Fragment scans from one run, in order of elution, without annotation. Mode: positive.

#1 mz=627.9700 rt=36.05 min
133.0861 14
157.1223 35
175.1330 61
227.2004 100
228.2029 14
233.1751 8
299.0602 15
300.0601 4
307.2630 6

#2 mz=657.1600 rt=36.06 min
157.1223 43
175.1330 86
227.2005 100
228.2037 16
233.1745 38
255.2317 31
259.1692 21
267.1227 19
269.2475 14
299.0613 46
300.0617 14
307.2628 35
323.1851 16
525.1804 15
526.1832 23
581.2418 21
582.2468 42
583.2475 13

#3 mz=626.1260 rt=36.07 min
133.0857 5
157.1220 51
159.1377 7
171.1379 33
175.1330 100
176.1360 8
190.9239 5
199.1693 37
227.2000 88
233.1744 28
309.2257 7
330.1100 6
339.2888 8
375.7627 6
377.0637 6
469.9026 8
532.2289 7
552.4149 6

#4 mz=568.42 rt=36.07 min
227.2003 11
255.2316 100
256.2348 19

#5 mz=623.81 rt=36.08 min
133.0860 21
143.1068 21
157.1224 31
159.1376 6
169.0263 11
171.1380 81
172.1410 6
175.1329 59
199.1692 100
200.1725 10
227.2005 32
233.1743 22
255.2309 7
299.0619 16
307.2623 8

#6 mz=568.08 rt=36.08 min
175.1329 4
227.2003 12
255.2316 100
256.2348 18

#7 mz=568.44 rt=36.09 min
175.1330 4
227.2005 13
255.2317 100
256.2350 19

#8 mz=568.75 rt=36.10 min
227.2004 11
255.2316 100
256.2348 19

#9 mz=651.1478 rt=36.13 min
157.1222 50
159.1379 11
169.0258 22
171.1377 53
172.1411 8
175.1328 100
176.1358 12
177.1116 9
199.1691 64
200.1721 9
227.2007 14
233.1741 41
299.0611 46
307.2628 25
316.2839 10
367.2688 9
456.4401 12
632.5445 23

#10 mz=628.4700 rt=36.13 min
133.0859 14
157.1225 25
175.1327 44
227.1794 5
227.2003 100
228.2030 22
233.1742 11
299.0609 13
307.2613 5

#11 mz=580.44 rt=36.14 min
121.1013 4
124.9999 11
133.0860 15
135.1169 6
149.1323 6
157.1222 5
169.0260 10
171.1379 87
172.1413 10
175.1329 9
199.1692 100
200.1724 13
213.0523 6
219.2107 7
255.2314 9
257.0783 5
299.0614 7
495.8333 4

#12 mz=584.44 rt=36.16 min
124.9999 6
133.0860 14
169.0258 5
227.2003 100
228.2038 17
299.0614 10
307.2628 5
313.2730 4

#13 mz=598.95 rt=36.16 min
133.0860 34
157.1223 42
159.1381 10
173.1170 7
175.1329 93
176.1363 10
177.1127 7
227.2003 30
233.1746 39
255.2316 100
256.2349 22
291.2155 9
299.0615 46
300.0622 13
301.0593 9
307.2628 23
309.2268 8
367.2674 7

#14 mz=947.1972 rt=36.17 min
133.0861 17
135.1171 7
149.0237 6
157.1223 56
158.1257 5
159.1379 14
173.0597 7
173.1174 6
175.1329 100
176.1362 12
233.1745 38
251.1853 5
291.2161 6
299.0617 12
307.1092 5
307.2624 6
363.1718 9
367.2680 6

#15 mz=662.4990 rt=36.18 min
151.0154 19
157.1223 27
169.0259 31
175.1329 63
177.1123 15
213.0522 11
227.2003 13
233.1743 33
257.0782 11
264.0652 19
299.0614 100
300.0619 28
301.0591 17
304.0960 13
307.2628 51
362.1392 18
439.2033 13
495.2659 33

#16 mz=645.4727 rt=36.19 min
157.1223 51
158.1254 7
159.1381 12
169.0260 18
175.1328 100
176.1362 17
177.1122 11
213.0522 10
233.1748 43
291.2162 11
299.0613 32
300.0617 8
307.2622 13
389.2515 9
447.2913 11
505.3318 10
563.3756 12
621.4144 14

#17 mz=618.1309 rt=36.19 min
133.0859 26
135.0807 11
149.1327 8
157.1222 48
159.1378 12
169.0260 10
175.1328 100
176.1359 9
227.2002 10
233.1743 42
239.1063 69
240.1096 9
251.1845 9
281.1540 9
295.1687 10
299.0614 36
307.2623 16
447.2927 10

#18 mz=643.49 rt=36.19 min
133.0860 9
157.1223 40
159.1377 8
175.1328 100
176.1364 11
233.1745 48
234.1779 6
251.1848 6
255.2312 13
291.2157 10
299.0612 15
309.2280 6
367.2682 7
389.2513 7
447.2922 14
505.3334 10
563.3751 10
621.4179 12

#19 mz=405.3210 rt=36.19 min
57.0707 4
149.0233 5
255.2316 100
256.2349 19
283.2628 13

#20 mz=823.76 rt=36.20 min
175.1331 10
219.2109 11
237.2207 8
239.2366 27
299.0613 17
313.2732 33
314.2762 10
523.4716 30
524.4758 9
537.4871 18
549.4874 54
550.4913 35
551.5026 100
552.5063 38
563.5029 11
565.5181 14
577.5193 15
579.5330 8

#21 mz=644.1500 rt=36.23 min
133.0860 13
157.1223 48
159.1377 9
173.1175 7
174.0720 6
175.1329 100
176.1363 11
233.1746 36
255.2314 14
291.2152 9
299.0610 20
304.0973 6
307.2625 8
362.1395 6
367.2681 7
447.2916 7
505.3336 8
563.3746 7

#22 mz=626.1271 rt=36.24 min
133.0863 12
155.9655 4
157.1221 38
158.1257 5
161.1324 5
171.1378 42
173.1176 5
175.1330 100
176.1365 8
199.1693 51
200.1723 6
227.2002 100
233.1740 29
299.0604 9
314.9646 5
374.9497 5

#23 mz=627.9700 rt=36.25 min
133.0860 15
157.1225 24
158.1256 4
175.1332 52
227.2004 100
228.2043 8
233.1741 9
299.0614 21
355.0684 7
539.9348 4

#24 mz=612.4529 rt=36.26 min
133.0858 20
157.1222 48
159.1377 9
175.1329 100
227.2005 53
228.2038 8
233.1748 33
239.0948 11
251.1851 7
255.2316 23
269.2482 8
285.0085 21
299.0610 31
300.0616 10
307.2621 9
309.2267 7
355.0695 21
356.0691 8

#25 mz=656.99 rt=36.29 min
157.1223 42
159.1378 8
175.1329 100
176.1365 12
227.2002 29
233.1746 48
251.1845 8
255.2317 8
291.2158 12
299.0616 17
307.2633 7
367.2679 10
447.2906 8
505.3331 7
525.1807 9
526.1864 8
581.2419 15
582.2482 14

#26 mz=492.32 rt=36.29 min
115.0756 5
117.0913 9
125.0000 4
133.0860 6
251.0460 7
255.2317 9
307.1090 36
308.1125 6
363.1715 100
364.1749 24
419.2343 11

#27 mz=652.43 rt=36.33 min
151.0158 9
157.1222 51
159.1378 9
169.0262 10
171.1379 23
175.1328 100
176.1360 11
199.1691 32
233.1748 36
291.2153 4
299.0620 13
307.2623 9
367.2703 4
525.1802 19
581.2426 49
633.5502 4
650.5582 7

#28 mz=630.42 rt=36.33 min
133.0860 11
157.1223 47
159.1378 11
169.0259 7
175.1328 100
176.1362 10
227.2000 35
228.2034 7
233.1745 44
251.1857 6
299.0611 15
309.2270 7
367.2672 7

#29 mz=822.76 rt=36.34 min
219.2109 19
237.2212 14
239.2366 26
285.2419 10
299.0617 19
313.2731 44
521.4579 10
523.4718 41
524.4756 13
537.4870 19
549.4876 82
550.4911 37
551.5028 100
552.5068 21
563.5044 16
565.5191 14
577.5179 24
578.5237 12

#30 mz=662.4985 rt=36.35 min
151.0155 19
157.1223 37
169.0260 32
173.0716 11
175.1328 100
177.1123 14
213.0521 12
233.1744 46
264.0651 15
299.0616 55
300.0617 13
307.2628 27
362.1388 16
447.2928 14
495.2653 17
505.3333 13
563.3765 13
621.4180 15

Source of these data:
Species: Theonella swinhoei
MS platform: Q Exactive
Preparation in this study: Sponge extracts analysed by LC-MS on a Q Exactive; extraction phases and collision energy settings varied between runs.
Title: Theonella swinhoei (white chemotype)
